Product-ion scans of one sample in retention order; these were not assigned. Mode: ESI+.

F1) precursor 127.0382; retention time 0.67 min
strong (>30%): 127.0387 84.9584
medium (5-30%): 102.9709 109.0252 120.9804 81.0728 110.0180 85.9645 100.0670
weak (<5%): 85.9231 82.0635

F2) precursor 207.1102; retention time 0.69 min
strong (>30%): 207.1080
medium (5-30%): 84.9573 184.9666 167.0396 105.0304 177.0105 182.9866 190.0895 149.0682 177.0558 191.0888 95.0234 125.9865 163.0168 200.9889 162.0133 188.9587 179.0025

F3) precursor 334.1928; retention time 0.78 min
strong (>30%): 123.0559 136.0608
medium (5-30%): 149.0589 137.0643 251.1174 178.0134 183.0163 331.2256 120.0372 150.0647 203.9351 224.0002 204.9549 203.1425 220.9763 256.8947 241.9449 259.0354

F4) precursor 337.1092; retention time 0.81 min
strong (>30%): 337.1059
medium (5-30%): 291.9085
weak (<5%): 86.0953 251.9733 251.0762 180.0645 219.0560 155.0881 319.2019 178.9067 228.9023 102.0531 215.0257 292.0124 195.1183 253.9129 301.0988 324.0897

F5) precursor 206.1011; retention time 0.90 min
strong (>30%): 188.0710 146.0601
medium (5-30%): 118.0638 144.0819 189.0728 159.0923
weak (<5%): 170.0596 119.0675 147.0663 143.0707 115.0578 160.0948

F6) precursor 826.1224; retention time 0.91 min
strong (>30%): 622.0316 188.0722 623.0251
medium (5-30%): 205.0992 206.1030 205.0676 208.0559 540.0094 602.5490 644.0181 621.9637 649.9992 595.0104 392.4700 505.5154 557.9940 323.0348 411.0082

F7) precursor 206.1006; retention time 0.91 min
strong (>30%): 188.0707 146.0593
medium (5-30%): 189.0748 144.0821 159.0912 132.0798 118.0650 170.0621 115.0560
weak (<5%): 206.1042 147.0627 143.0716

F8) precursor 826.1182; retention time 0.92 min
strong (>30%): 622.0299 205.0963
medium (5-30%): 188.0713 644.0155 623.0266 206.1002 540.0054 203.0430 621.9479 518.9606
weak (<5%): 146.0625 247.9292 248.9135 418.9341 189.0717 492.9112 344.9815 496.0763

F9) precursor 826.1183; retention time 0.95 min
strong (>30%): 622.0270
medium (5-30%): 205.0971 188.0694 644.0071 623.0370 540.0063 144.0779 477.9859 331.9471
weak (<5%): 174.9641 203.0535 415.9711 621.8780 329.9645 337.0606 393.9576 423.0530 366.3934

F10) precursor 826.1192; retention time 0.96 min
strong (>30%): 622.0267 188.0694 623.0322 205.0992
medium (5-30%): 203.0506 558.0109 622.9904 189.0735 205.0692 644.0136 146.0551 624.0374 583.9483 205.0427 612.2933 87.0515 221.0723 539.9954

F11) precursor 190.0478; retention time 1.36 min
strong (>30%): 190.0503 162.0592
medium (5-30%): 167.9721 163.0579 137.9661 144.0011 119.0464 168.9635 180.0687 127.9567 182.9761 154.1290 124.0833 121.9722

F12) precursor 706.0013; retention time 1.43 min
strong (>30%): 644.0167
medium (5-30%): 526.3100 375.0706 315.1943 604.9669 406.4992 471.8728 466.9769 684.7652 168.0680 602.0247 331.9178 356.8567 541.5751 645.0183 491.4650 505.9774 477.9366

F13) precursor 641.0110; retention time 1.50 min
strong (>30%): 602.0319 447.8972 610.9361 264.8870 581.9983 399.7879 344.4015 210.9095 622.0368 500.4228 617.9805 252.9111 582.0369 434.2025 572.0392 169.0437 415.8697 395.1238

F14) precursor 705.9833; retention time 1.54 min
strong (>30%): 644.0095
medium (5-30%): 705.9730 641.0010 645.0218 375.1406 324.0699 649.0583 583.0978 519.5170 269.9213 322.8953 547.8603 643.7151 686.0031 325.3341 418.9656 574.5591 608.7820

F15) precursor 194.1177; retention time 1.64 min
strong (>30%): 194.1199
medium (5-30%): 135.0442 112.0300 135.1185 138.0423 130.9986 170.9773 171.0652 125.9666 148.9700 154.0409 150.0177 154.9483 93.0717 102.9705 176.0708 152.9620
weak (<5%): 141.0263

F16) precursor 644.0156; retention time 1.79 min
strong (>30%): 644.0131
medium (5-30%): 641.0003 641.5060
weak (<5%): 602.0129 622.0279 598.8900 475.4834 380.4275 573.9937 583.4594 496.4600 120.8665 126.0512 482.9688 486.9216 523.3454 429.7188 458.4303

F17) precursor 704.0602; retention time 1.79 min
strong (>30%): 644.0159
medium (5-30%): 622.0306 602.0319 619.8768 474.0542 643.9201 658.4678 563.4888 431.9354 491.7770 643.8760 244.1504 545.1368 588.8330 193.0721 301.0956 366.7715 386.8582

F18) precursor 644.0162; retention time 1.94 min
strong (>30%): 644.0126
medium (5-30%): 641.0177 412.2866
weak (<5%): 372.9822 415.4236 490.6859 515.4992 641.5035 375.9652 407.9930 639.1226 246.1006 602.0151 530.4589 619.0344 552.5537 574.5280 266.0239

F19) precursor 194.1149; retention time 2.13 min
strong (>30%): 135.0460
medium (5-30%): 178.0010 151.9958 180.0452 155.1121 181.8167 186.0222 126.9395 133.0845 164.9822 189.0181 172.9918 147.0322 167.0266

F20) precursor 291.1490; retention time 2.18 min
strong (>30%): 291.1462
medium (5-30%): 261.0950 203.0269 230.1094 269.0684 165.0147 218.1291 274.0123 148.0183 195.0376 230.9922 289.2139 229.0969 261.1956 186.9869 221.0410 253.9310 268.1276

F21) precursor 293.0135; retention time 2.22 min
strong (>30%): 293.0110
medium (5-30%): 263.7832 127.0373 287.1604 253.0751 290.0161 276.9755 285.9315 232.9260 248.9991 291.2321 254.9848 176.9429
weak (<5%): 150.0773 177.0090 182.9999 247.0112

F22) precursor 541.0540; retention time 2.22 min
strong (>30%): 271.0310 156.0121
medium (5-30%): 273.0340 363.0104 272.0225 158.0056 463.2312 490.5542 230.9908 502.1682 269.3169
weak (<5%): 267.1233 411.8806 368.1799 471.0402 435.4093 236.1023 272.0555

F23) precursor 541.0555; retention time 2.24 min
strong (>30%): 271.0325 156.0121
medium (5-30%): 273.0280 272.0367 157.0144 363.0117 450.8492
weak (<5%): 458.0330 191.0312 534.9562 190.9518 328.9207 474.5136 180.1102 448.5053 516.1724 183.0329 308.9917

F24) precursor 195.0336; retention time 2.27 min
strong (>30%): 135.0449 149.0403 153.9751 190.0493 108.0418 178.0550 93.0560 103.0766 183.0344 135.0076 167.0491 170.9749 195.0297

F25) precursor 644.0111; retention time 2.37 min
strong (>30%): 644.0146
medium (5-30%): 641.0007 403.0840 543.4161 417.2301 454.7077 412.8858 497.5334
weak (<5%): 327.1434 396.9289 583.1171 256.0439 361.3159 622.0271 138.0522 215.1405 410.3513 601.1083

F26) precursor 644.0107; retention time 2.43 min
strong (>30%): 644.0101
medium (5-30%): 640.9987 492.5294 519.0190 548.8141 290.1311 569.3243 602.0236 452.8010 212.0557 521.2042 344.9669 642.4277 288.9404 641.9996 233.0735 357.1388 447.1997

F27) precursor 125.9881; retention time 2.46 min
strong (>30%): 84.9591
medium (5-30%): 120.9823 102.9681 110.9553 95.0174

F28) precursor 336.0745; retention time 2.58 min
strong (>30%): 234.0455 216.0314 280.0479 116.0790 275.1605 85.1025 95.0674 295.0052 187.1065 235.1071 86.0937 281.0536 308.9800 309.9050 149.0146 251.9612 279.0688 306.9100

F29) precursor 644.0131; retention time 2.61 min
strong (>30%): 644.0079
medium (5-30%): 602.0333 474.7081 400.3215 570.2137 623.0487 586.0323 473.3670 127.0905 371.9727 528.9184 442.4527 348.3764 494.1660 542.0016 382.0000 278.9957 439.1911

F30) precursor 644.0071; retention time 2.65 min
strong (>30%): 644.0052
medium (5-30%): 641.0060 569.7212 622.0342 375.8205 602.0294 172.9537
weak (<5%): 641.4870 523.0793 578.5892 582.0063 277.0976 509.5372 291.0534 528.2960 542.0090 292.9785 501.9397

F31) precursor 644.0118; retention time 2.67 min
strong (>30%): 644.0115
medium (5-30%): 641.0109 641.4998 311.1120 398.8991 300.9981 349.1133 513.1149 634.2963 228.9244 374.2572 545.9703 226.9555 388.1151 457.0386 592.7183 500.0774 566.1453

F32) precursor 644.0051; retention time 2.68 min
strong (>30%): 644.0106
medium (5-30%): 640.9949 565.1506 229.9348
weak (<5%): 80.9498 131.9999 511.0070 483.4565 233.0434 524.1838 543.8616 613.6020 362.1643 374.1044 336.9103 251.9507 481.5242 291.9378

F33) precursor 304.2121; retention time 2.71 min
strong (>30%): 304.2122
medium (5-30%): 85.0248 97.1009 252.0714 146.0588 231.9758 152.0077 145.1034 129.1045 180.0890 217.0449 295.6912 256.8747 159.0663 278.9559 286.1527 302.2123 170.9645

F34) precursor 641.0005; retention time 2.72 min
strong (>30%): 640.9968 622.0323 195.0243 602.0130 399.9610 426.2768 389.4525 519.9693 374.0092 621.0206 281.8389 637.8325 299.1281 505.5396 567.1298 540.0194 204.9721 324.0309

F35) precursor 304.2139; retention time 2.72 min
strong (>30%): 304.2152
medium (5-30%): 85.0276 125.0926 182.9896 276.8912 302.0378 84.9596 286.9700 192.8817 226.8951 134.8798 136.0710 85.1007 95.0884 135.0266 183.9765 296.9348 118.9887

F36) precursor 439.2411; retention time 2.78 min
strong (>30%): 147.0439 292.2007 204.0995 439.2395
medium (5-30%): 293.1967 203.1166 119.0523 275.1713 147.0231 148.0448 414.9994 149.0496 250.1013 123.0368 212.1024 274.1953 337.2084 221.1263

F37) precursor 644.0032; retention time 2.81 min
strong (>30%): 644.0107
medium (5-30%): 641.0053 605.8910 271.9360 362.0480 428.8510 602.0383 213.9214 294.9258 460.0200 622.0343 521.2172 353.1948
weak (<5%): 217.0661 551.8106 398.9273 438.9547 456.0494

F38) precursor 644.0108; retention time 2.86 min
strong (>30%): 644.0091
medium (5-30%): 376.0497 472.0395 472.0941 602.0170 641.0201 291.7558 622.0200 494.1375 379.0491 641.7603 371.0583 486.1811 528.8686 265.8522 499.5777 585.0507 287.9718

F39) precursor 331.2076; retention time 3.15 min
strong (>30%): 331.2083
medium (5-30%): 149.0606 329.1890 140.0691 150.9877 301.1683 201.9692 265.0960 156.1887 177.0087 238.1196 123.0544 316.0585 290.8998 327.1667 243.0512 288.9231 235.0919

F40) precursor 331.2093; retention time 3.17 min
strong (>30%): 331.2078
medium (5-30%): 149.0569 329.1920 284.9446 324.0073 318.1330 302.9663
weak (<5%): 97.0651 251.0968 234.2412 322.6538 251.1250 209.9258 232.9381 275.0818 220.9070 135.1202 184.9825

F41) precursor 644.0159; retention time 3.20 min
strong (>30%): 644.0094
medium (5-30%): 602.0228 641.0005 497.5403 227.9420 622.0195 536.2685 358.0183 519.9929 214.9715 356.9895 111.0061 185.9500 315.9612 623.0876 629.4582 226.0398 308.9192

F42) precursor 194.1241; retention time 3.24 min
strong (>30%): 135.0440
medium (5-30%): 148.0037 125.9906 176.9744 131.0325 116.0137 123.9565 169.9491 109.1009

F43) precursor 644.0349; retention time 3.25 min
strong (>30%): 641.0061
medium (5-30%): 569.0012 280.2646 530.6451 218.9552 324.8573 602.0081 631.6395 595.9210 494.3155 480.9873 567.8218 474.8427 573.3640 637.3060 354.8910 558.9304 243.9691

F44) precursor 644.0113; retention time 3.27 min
strong (>30%): 644.0099
medium (5-30%): 641.0004 408.3181 170.8631 641.5098
weak (<5%): 615.4276 510.8038 207.0645 402.9948 540.5942 603.0312 356.2243 490.9870 554.8851 423.1828 495.0710 332.2278 463.7269

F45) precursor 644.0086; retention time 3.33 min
strong (>30%): 644.0099
medium (5-30%): 641.0100 622.0413 191.0387 547.9427 221.1625 251.1109 388.1286 505.3204 497.2641 526.9915 330.9224 393.9783 602.0204 297.1934 525.1770 632.9128 620.4971

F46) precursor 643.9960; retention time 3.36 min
strong (>30%): 640.9984
medium (5-30%): 622.0284 267.0944 242.9291 412.4769 427.0708 602.0231 243.0790 320.9177 501.8773 552.8495 355.0563 432.9672 583.5118 450.9422 426.8640 443.1637 539.6577

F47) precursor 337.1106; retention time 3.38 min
strong (>30%): 337.1056
medium (5-30%): 206.0162 312.9536 291.8816 330.8730 269.0570
weak (<5%): 167.0228 173.9871 77.0378 207.9989 209.0869 231.9940 296.0404 275.0475 182.9495 191.0202 127.0380 149.0150

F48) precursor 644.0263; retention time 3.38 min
strong (>30%): 602.0327 640.9835 356.4099 553.6360 467.2375 582.2440 355.8432 448.2143 578.0003 641.5388 592.6252 476.5818 219.0121 507.4663 351.0213 572.0914 390.3940 324.9187

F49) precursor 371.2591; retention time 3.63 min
strong (>30%): 353.2495 371.2621 329.0002 211.1486 355.9521 133.0993 175.1055 348.9774 253.1970 217.0805 84.9597 327.9551 200.9121 265.8980 288.9302 298.7039 323.2417 141.0120

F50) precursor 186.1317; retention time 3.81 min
strong (>30%): 163.1150 181.1260
medium (5-30%): 95.0150 164.1145 171.9928 162.9962 75.0244 127.0922 97.0642 181.0184 145.9269 102.9699 146.1056 97.9918 123.1115 152.9949 96.0338 121.0670

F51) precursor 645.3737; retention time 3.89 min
strong (>30%): 188.1051 254.1404 133.0899 586.2072 165.9816 217.0555 433.3282 533.0829 540.0419 511.5704 232.1408 397.3172 444.9470 453.0214 288.1805 337.1047 356.1241 385.9723

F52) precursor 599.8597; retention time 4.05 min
strong (>30%): 133.0850 89.0593 155.0984 177.1157 178.1152
medium (5-30%): 243.1522 146.0951 168.1074 107.0680 538.3090 479.9500 155.0706 199.0952 179.1263 523.9159 131.0730 346.0800 496.8603

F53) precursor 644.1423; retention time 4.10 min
strong (>30%): 89.0594 133.0849 177.1113 102.0673 168.1099
medium (5-30%): 199.1246 155.1001 353.2228 641.1808 175.0875 294.8341 640.8659 602.0220 188.1076 203.1199 315.1881 275.1274 590.3469

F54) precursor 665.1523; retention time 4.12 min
strong (>30%): 133.0849 89.0592 177.1133 124.0807 146.0949
medium (5-30%): 221.1321 665.1452 87.0422 175.0957 243.1542 199.1296 131.0726 166.0391 555.1002 169.1101 301.0340 336.8623 615.3417

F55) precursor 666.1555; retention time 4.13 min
strong (>30%): 133.0859 221.1403 177.1146
medium (5-30%): 89.0586 146.0947 102.0682 161.1233 265.1601 199.1231 175.0962 155.0996 622.0251 233.0755 107.0681 261.0392 400.0213 464.9261 88.1239

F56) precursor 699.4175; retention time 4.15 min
strong (>30%): 133.0856 89.0589 221.1427 124.0807
medium (5-30%): 177.1105 87.0459 199.1266 102.0686 155.1028 168.1103 212.1337 644.0242 309.1826 392.2204 582.2404 525.9935 365.3560 360.4362

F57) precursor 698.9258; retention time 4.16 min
strong (>30%): 133.0867 177.1126 89.0598 221.1362
medium (5-30%): 117.0909 146.0948 263.1476 276.1582 87.0421 199.1233 80.0525 102.0666 166.0873 155.0995 243.1531 265.1653 159.1485 207.0855

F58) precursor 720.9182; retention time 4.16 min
strong (>30%): 89.0598 133.0849 177.1127 221.1376 102.0677 87.0421 124.0795 210.1116
medium (5-30%): 155.1056 188.1045 719.1887 131.0680 294.8245 322.2109 117.0915 292.8256 129.1003 232.1332

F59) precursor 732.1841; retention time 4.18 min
strong (>30%): 133.0861 89.0594 177.1137 221.1357 265.1619
medium (5-30%): 131.0700 254.1399 134.0897 188.1065 732.1768 166.0917 117.0909 199.1273 232.1314 146.0957 175.0903 80.0537 168.1070

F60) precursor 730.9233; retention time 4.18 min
strong (>30%): 89.0594 177.1137 133.0844 80.0536 221.1403 146.0946 155.0997 102.0694 265.1653
medium (5-30%): 168.1067 243.1511 124.0808 199.1196 371.2235 87.0418 166.0923 268.1586 210.1182

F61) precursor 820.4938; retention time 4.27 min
strong (>30%): 133.0846 177.1104 89.0596 221.1366 243.1527
medium (5-30%): 80.0526 199.1280 102.0682 146.0942 124.0792 87.0455 212.1348 210.1251 168.1079 233.7912 190.1203 201.1106 142.0953

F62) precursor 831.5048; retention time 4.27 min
strong (>30%): 177.1133 89.0588 133.0856 221.1403 80.0535 243.1493 265.1659 199.1250 146.0895
medium (5-30%): 111.0741 124.0804 102.0642 175.0955 263.1424 159.1028 117.0912 529.3303 168.1089

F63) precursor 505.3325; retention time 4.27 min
strong (>30%): 505.3310
medium (5-30%): 133.0863 166.0884 277.0984 174.0753 232.1343 207.0572 251.0750 89.0598 262.1308 137.0623 177.1107 139.0510 424.9439 489.5524 270.7937 433.0800 499.5578

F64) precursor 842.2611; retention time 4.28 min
strong (>30%): 177.1127 89.0598 133.0851 221.1404 199.1253 243.1528
medium (5-30%): 265.1658 124.0801 146.0930 117.0893 287.1786 190.1221 80.0535 87.0422 155.1007 309.1760 529.3182 102.0665

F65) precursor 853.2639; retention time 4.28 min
strong (>30%): 133.0853 89.0590 177.1137 221.1365
medium (5-30%): 102.0682 87.0415 199.1314 146.0990 265.1623 131.0693 309.1948 124.0818 397.2584 117.0874 155.1023 359.2218 201.1113 159.0976

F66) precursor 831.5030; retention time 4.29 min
strong (>30%): 133.0869 89.0567 243.1528 177.1122 221.1378 87.0397
medium (5-30%): 175.0928 155.1004 265.1657 199.1246 207.0602 357.9652 547.3371 729.9672 814.9030 278.7328 89.0365 134.0869

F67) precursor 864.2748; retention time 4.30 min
strong (>30%): 177.1109 133.0869 89.0584 265.1685 168.1086 124.0815 199.1260 146.0901
medium (5-30%): 87.0426 353.2256 102.0683 234.1449 287.1796 222.1430 155.0997 117.0915 134.0912 221.1450

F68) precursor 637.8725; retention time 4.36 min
strong (>30%): 133.0844 89.0582 177.1107 124.0799 102.0660 146.0925 221.1378
medium (5-30%): 87.0429 80.0532 155.0984 199.1242 168.1052 117.0898 243.1505 144.0770 166.0885 188.1022 190.1207

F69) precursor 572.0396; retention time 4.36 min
strong (>30%): 133.0854 89.0581 124.0798 144.0769 166.0899 177.1118 188.1043
medium (5-30%): 207.0520 168.1072 221.1358 80.0504 146.0898 102.0663 219.1141 276.1560 87.0420 199.1242 235.7939

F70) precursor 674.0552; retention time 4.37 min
strong (>30%): 133.0831 89.0577 177.1111 144.0771 102.0660 124.0799
medium (5-30%): 221.1364 188.1033 87.0404 166.0905 671.8738 672.0382 146.0932 232.1273 155.0989 671.7024 190.1188 210.1133

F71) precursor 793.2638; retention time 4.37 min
strong (>30%): 133.0843 177.1109 102.0668 89.0571 146.0921 221.1356 144.0730 87.0443
medium (5-30%): 199.1239 155.0961 117.0882 188.1008 210.1046 347.9503 791.6519 221.1074 159.0994 212.1363

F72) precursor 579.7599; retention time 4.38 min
strong (>30%): 133.0837 89.0583 124.0798 177.1115 146.0936 102.0665
medium (5-30%): 221.1353 80.0525 210.1152 199.1250 168.1052 188.0999 87.0423 243.1500 117.0883 232.1256 134.0850 190.1164

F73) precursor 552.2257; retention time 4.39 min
strong (>30%): 133.0841 89.0586 102.0675 177.1130 529.2113 80.0517 124.0806 146.0924 155.0985 413.2354
medium (5-30%): 221.1374 511.2064 188.1036 111.0732 90.0639 168.1077 414.2443 131.0703

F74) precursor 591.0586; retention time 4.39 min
strong (>30%): 133.0850 89.0583 124.0797 177.1113 146.0921 102.0662 80.0536 155.0977
medium (5-30%): 188.1023 221.1354 87.0415 166.0905 168.1073 199.1269 144.0775 265.1659 254.1429 131.0707

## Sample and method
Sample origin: Homo sapiens
Instrument: impact
Material: feces
Time: day 2
Method: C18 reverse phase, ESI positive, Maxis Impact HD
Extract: ethanol-water (9:1)
Clinical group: healthy
Dataset: Malawi Legume Study
Tags: Stool, metabolomics
